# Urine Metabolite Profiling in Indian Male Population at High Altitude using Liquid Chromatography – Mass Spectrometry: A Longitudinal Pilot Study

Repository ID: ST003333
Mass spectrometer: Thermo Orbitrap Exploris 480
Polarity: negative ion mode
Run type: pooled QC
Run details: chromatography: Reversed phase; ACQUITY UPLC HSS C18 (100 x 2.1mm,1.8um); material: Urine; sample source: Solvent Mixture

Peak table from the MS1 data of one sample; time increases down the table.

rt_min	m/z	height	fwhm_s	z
6.80	323.112	2.8e6	4	-
6.80	374.189	2.5e6	41	-
6.80	315.107	2.4e6	7	-
6.80	347.206	2.1e6	6	-
6.82	203.128	1.7e7	4	-
6.82	153.092	1.6e7	5	-
6.82	223.060	1.4e7	3	-
6.82	595.249	5.7e6	6	-
6.82	387.074	5.4e6	5	-
6.82	811.421	4.0e6	5	-
6.82	463.217	3.9e6	9	-
6.82	189.112	3.6e6	4	-
6.82	236.989	3.5e6	4	-
6.82	185.118	3.3e6	5	-
6.82	239.128	3.2e6	13	-
6.82	362.189	3.2e6	24	-
6.82	374.145	2.5e6	7	-
6.82	357.136	2.5e6	5	-
6.82	549.290	2.2e6	15	-
6.84	385.113	1.5e7	6	-
6.84	461.201	6.9e6	21	-
6.84	281.069	6.3e6	5	-
6.84	507.188	6.2e6	7	-
6.84	817.347	4.4e6	5	-
6.84	247.027	4.2e6	5	-
6.84	469.170	3.1e6	9	-
6.84	340.175	2.3e6	4	-
6.84	251.128	2.1e6	21	-
6.85	229.017	1.2e7	5	-
6.85	370.132	1.1e7	5	-
6.85	179.071	8.6e6	5	-
6.85	827.331	8.4e6	7	-
6.85	386.126	8.2e6	6	-
6.85	871.357	5.8e6	6	-
6.85	259.118	5.8e6	10	-
6.85	825.335	5.7e6	7	-
6.85	449.238	4.6e6	6	-
6.85	360.158	4.2e6	5	-
6.85	869.378	4.2e6	5	-
6.85	411.111	3.9e6	6	-
